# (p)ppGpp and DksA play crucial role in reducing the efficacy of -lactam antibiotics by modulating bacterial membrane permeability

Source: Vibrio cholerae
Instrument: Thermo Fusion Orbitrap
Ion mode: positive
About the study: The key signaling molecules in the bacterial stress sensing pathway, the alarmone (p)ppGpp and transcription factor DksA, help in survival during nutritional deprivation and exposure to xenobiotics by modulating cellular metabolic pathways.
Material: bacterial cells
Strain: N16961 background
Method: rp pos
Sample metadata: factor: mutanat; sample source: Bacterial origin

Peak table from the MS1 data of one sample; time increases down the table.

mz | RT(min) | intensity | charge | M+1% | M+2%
496.862 | 11.63 | 2.2e4 | - | - | -
311.152 | 11.63 | 2.2e4 | - | - | -
772.519 | 11.63 | 2.1e4 | - | - | -
712.512 | 11.63 | 2.0e4 | - | - | -
774.527 | 11.63 | 1.9e4 | - | - | -
549.250 | 11.63 | 1.8e4 | - | - | -
685.435 | 11.63 | 1.8e4 | - | - | -
737.516 | 11.63 | 1.6e4 | - | - | -
281.048 | 11.63 | 1.2e4 | - | - | -
732.516 | 11.63 | 1.2e4 | - | - | -
617.512 | 11.63 | 1.0e4 | - | - | -
566.551 | 11.63 | 9.2e3 | - | - | -
749.534 | 11.66 | 3.4e4 | - | - | -
586.541 | 11.66 | 2.7e4 | 1 | 40 | -
399.347 | 11.66 | 1.6e4 | - | - | -
382.332 | 11.66 | 1.5e4 | - | - | -
662.477 | 11.66 | 1.5e4 | - | - | -
464.373 | 11.69 | 1.9e4 | - | - | -
475.237 | 11.69 | 1.7e4 | - | - | -
552.353 | 11.69 | 1.7e4 | - | - | -
429.240 | 11.69 | 1.5e4 | - | - | -
379.282 | 11.69 | 1.1e4 | - | - | -
163.039 | 11.69 | 7.9e3 | - | - | -
729.997 | 11.69 | 7.8e3 | 2 | 141 | -
742.471 | 11.72 | 2.4e4 | - | - | -
663.454 | 11.72 | 2.3e4 | 1 | 52 | -
287.237 | 11.72 | 2.1e4 | - | - | -
354.337 | 11.72 | 2.0e4 | - | - | -
612.557 | 11.72 | 1.1e4 | - | - | -
716.282 | 11.72 | 1.0e4 | - | - | -
370.759 | 11.72 | 9.7e3 | - | - | -
673.481 | 11.72 | 9.1e3 | - | - | -
775.531 | 11.72 | 8.7e3 | - | - | -
136.954 | 11.72 | 7.7e3 | - | - | -
727.507 | 11.75 | 3.1e4 | 2 | 93 | -
628.499 | 11.75 | 2.6e4 | 1 | 45 | -
633.455 | 11.75 | 2.3e4 | - | - | -
340.357 | 11.75 | 2.0e4 | - | - | -
672.526 | 11.75 | 1.9e4 | - | - | -
677.481 | 11.75 | 1.4e4 | - | - | -
552.507 | 11.75 | 1.3e4 | - | - | -
716.760 | 11.75 | 1.2e4 | - | - | -
737.478 | 11.75 | 1.1e4 | - | - | -
678.470 | 11.75 | 1.1e4 | - | - | -
371.250 | 11.75 | 9.4e3 | - | - | -
747.480 | 11.75 | 8.7e3 | - | - | -
707.506 | 11.75 | 7.3e3 | - | - | -
545.402 | 11.78 | 3.7e4 | 1 | 34 | -
750.993 | 11.78 | 3.6e4 | 2 | 86 | -
413.324 | 11.78 | 3.5e4 | - | - | -
589.429 | 11.78 | 3.4e4 | - | - | -
479.394 | 11.78 | 2.8e4 | - | - | -
416.745 | 11.78 | 2.7e4 | 2 | 35 | -
523.421 | 11.78 | 2.1e4 | - | - | -
486.345 | 11.78 | 2.0e4 | - | - | -
567.447 | 11.78 | 1.4e4 | - | - | -
710.472 | 11.78 | 1.0e4 | - | - | -
364.224 | 11.78 | 9.0e3 | - | - | -
713.515 | 11.78 | 8.2e3 | - | - | -
202.033 | 11.78 | 7.5e3 | - | - | -
721.982 | 11.78 | 5.9e3 | - | - | -
678.507 | 11.81 | 2.9e4 | 1 | 43 | -
379.735 | 11.81 | 2.5e4 | 2 | 39 | -
391.342 | 11.81 | 2.4e4 | - | - | -
408.368 | 11.81 | 2.3e4 | - | - | -
435.368 | 11.81 | 2.1e4 | - | - | -
369.298 | 11.81 | 1.8e4 | - | - | -
152.969 | 11.81 | 1.8e4 | - | - | -
386.725 | 11.81 | 1.6e4 | - | - | -
743.983 | 11.81 | 1.5e4 | - | - | -
787.478 | 11.81 | 1.3e4 | - | - | -
422.204 | 11.81 | 1.2e4 | 2 | 53 | -
493.281 | 11.81 | 1.1e4 | - | - | -
435.212 | 11.81 | 7.8e3 | - | - | -
214.113 | 11.81 | 6.8e3 | - | - | -
413.363 | 11.81 | 6.8e3 | - | - | -
217.038 | 11.81 | 6.4e3 | - | - | -
706.502 | 11.84 | 2.0e4 | - | - | -
370.748 | 11.84 | 1.9e4 | - | - | -
553.369 | 11.84 | 1.4e4 | - | - | -
736.977 | 11.84 | 1.2e4 | - | - | -
772.459 | 11.84 | 1.1e4 | - | - | -
777.471 | 11.84 | 1.1e4 | - | - | -
733.432 | 11.84 | 9.4e3 | - | - | -
775.420 | 11.84 | 6.9e3 | - | - | -
130.965 | 11.87 | 1.7e4 | - | - | -
816.447 | 11.87 | 8.0e3 | - | - | -
233.077 | 11.87 | 7.8e3 | - | - | -
349.181 | 11.87 | 7.6e3 | - | - | -
131.961 | 11.87 | 7.4e3 | - | - | -
485.843 | 11.89 | 3.4e4 | - | - | -
757.432 | 11.89 | 2.3e4 | 1 | 45 | -
419.715 | 11.89 | 2.3e4 | 2 | 42 | -
168.980 | 11.89 | 2.2e4 | - | - | -
414.700 | 11.89 | 1.5e4 | - | - | -
180.984 | 11.89 | 1.5e4 | - | - | -
805.454 | 11.89 | 1.4e4 | - | - | -
136.004 | 11.89 | 1.3e4 | - | - | -
428.210 | 11.89 | 1.1e4 | - | - | -
195.000 | 11.89 | 1.0e4 | - | - | -
154.965 | 11.89 | 8.2e3 | - | - | -
121.989 | 11.89 | 8.0e3 | - | - | -
790.446 | 11.92 | 3.5e4 | 1 | 56 | 32
817.466 | 11.92 | 3.3e4 | 1 | 36 | -
148.976 | 11.92 | 3.2e4 | - | - | -
134.035 | 11.92 | 2.7e4 | - | - | -
765.465 | 11.92 | 2.3e4 | 1 | 42 | -
824.441 | 11.92 | 1.6e4 | 1 | 58 | 60
393.286 | 11.92 | 1.4e4 | - | - | -
784.498 | 11.92 | 1.4e4 | 1 | 68 | -
839.447 | 11.92 | 1.3e4 | - | - | -
791.481 | 11.92 | 1.2e4 | - | - | -
71.952 | 11.92 | 1.2e4 | - | - | -
153.005 | 11.92 | 1.2e4 | - | - | -
822.457 | 11.92 | 1.1e4 | - | - | -
415.183 | 11.92 | 1.0e4 | - | - | -
844.425 | 11.92 | 8.4e3 | - | - | -
776.461 | 11.92 | 7.8e3 | - | - | -
388.342 | 11.92 | 6.9e3 | - | - | -
162.974 | 11.95 | 3.3e4 | - | - | -
376.260 | 11.95 | 2.9e4 | 1 | 24 | -
478.368 | 11.95 | 2.1e4 | - | - | -
823.483 | 11.95 | 1.5e4 | - | - | -
812.428 | 11.95 | 1.3e4 | - | - | -
827.438 | 11.95 | 1.2e4 | 1 | 62 | -
158.013 | 11.95 | 1.1e4 | - | - | -
234.097 | 11.95 | 1.0e4 | - | - | -
845.464 | 11.95 | 9.2e3 | - | - | -
524.371 | 11.95 | 8.1e3 | - | - | -
357.147 | 11.95 | 8.0e3 | - | - | -
441.298 | 11.98 | 3.4e4 | 1 | 34 | -
103.978 | 11.98 | 3.4e4 | - | - | -
88.991 | 11.98 | 3.0e4 | - | - | -
120.979 | 11.98 | 2.5e4 | - | - | -
144.981 | 11.98 | 2.5e4 | - | - | -
255.059 | 11.98 | 2.4e4 | - | - | -
177.007 | 11.98 | 2.1e4 | - | - | -
134.959 | 11.98 | 1.7e4 | - | - | -
160.960 | 11.98 | 1.7e4 | - | - | -
153.007 | 11.98 | 1.5e4 | - | - | -
88.953 | 11.98 | 1.1e4 | - | - | -
317.127 | 11.98 | 9.1e3 | - | - | -
335.165 | 11.98 | 9.0e3 | - | - | -
197.018 | 11.98 | 8.6e3 | - | - | -
175.036 | 11.98 | 7.4e3 | - | - | -
199.094 | 11.98 | 7.1e3 | - | - | -
203.059 | 11.98 | 6.0e3 | - | - | -
241.204 | 11.98 | 5.4e3 | - | - | -
70.981 | 12.01 | 2.4e4 | - | - | -
174.976 | 12.01 | 2.3e4 | - | - | -
345.195 | 12.01 | 1.6e4 | - | - | -
277.096 | 12.01 | 1.2e4 | - | - | -
143.997 | 12.01 | 8.8e3 | - | - | -
371.163 | 12.01 | 8.3e3 | - | - | -
325.135 | 12.01 | 7.7e3 | - | - | -
452.277 | 12.01 | 6.5e3 | - | - | -
247.085 | 12.01 | 6.3e3 | - | - | -
198.037 | 12.01 | 5.3e3 | - | - | -
253.216 | 12.01 | 5.2e3 | - | - | -
158.963 | 12.04 | 3.2e4 | - | - | -
125.986 | 12.04 | 2.9e4 | - | - | -
157.084 | 12.04 | 2.8e4 | - | - | -
642.743 | 12.04 | 2.4e4 | 2 | 52 | -
482.324 | 12.04 | 1.8e4 | - | - | -
167.023 | 12.04 | 1.5e4 | - | - | -
176.974 | 12.04 | 1.5e4 | - | - | -
105.040 | 12.04 | 1.4e4 | - | - | -
121.017 | 12.04 | 9.5e3 | - | - | -
325.178 | 12.04 | 9.4e3 | - | - | -
118.990 | 12.04 | 8.3e3 | - | - | -
371.174 | 12.04 | 7.4e3 | - | - | -
151.987 | 12.04 | 7.3e3 | - | - | -
246.944 | 12.04 | 7.0e3 | - | - | -
236.915 | 12.04 | 6.3e3 | - | - | -
197.115 | 12.04 | 5.9e3 | - | - | -
152.947 | 12.04 | 5.8e3 | - | - | -
271.033 | 12.04 | 5.1e3 | - | - | -
142.918 | 12.04 | 4.4e3 | - | - | -
142.949 | 12.07 | 3.7e4 | 1 | 18 | 65
285.191 | 12.07 | 1.9e4 | - | - | -
166.002 | 12.07 | 1.1e4 | - | - | -
655.751 | 12.07 | 1.1e4 | 2 | 59 | -
219.054 | 12.07 | 8.8e3 | - | - | -
281.945 | 12.07 | 6.1e3 | - | - | -
315.157 | 12.07 | 4.9e3 | - | - | -
232.928 | 12.07 | 4.2e3 | - | - | -
219.864 | 12.07 | 3.8e3 | - | - | -
359.211 | 12.10 | 2.4e4 | - | - | -
130.965 | 12.10 | 1.9e4 | - | - | -
120.020 | 12.10 | 1.5e4 | - | - | -
225.182 | 12.10 | 1.2e4 | - | - | -
138.989 | 12.10 | 1.1e4 | - | - | -
167.107 | 12.10 | 1.0e4 | - | - | -
237.182 | 12.10 | 9.1e3 | - | - | -
301.133 | 12.10 | 8.9e3 | - | - | -
318.159 | 12.10 | 7.0e3 | - | - | -
216.129 | 12.10 | 5.6e3 | - | - | -
100.076 | 12.10 | 5.2e3 | - | - | -
169.937 | 12.10 | 4.6e3 | - | - | -
148.976 | 12.13 | 3.2e4 | - | - | -
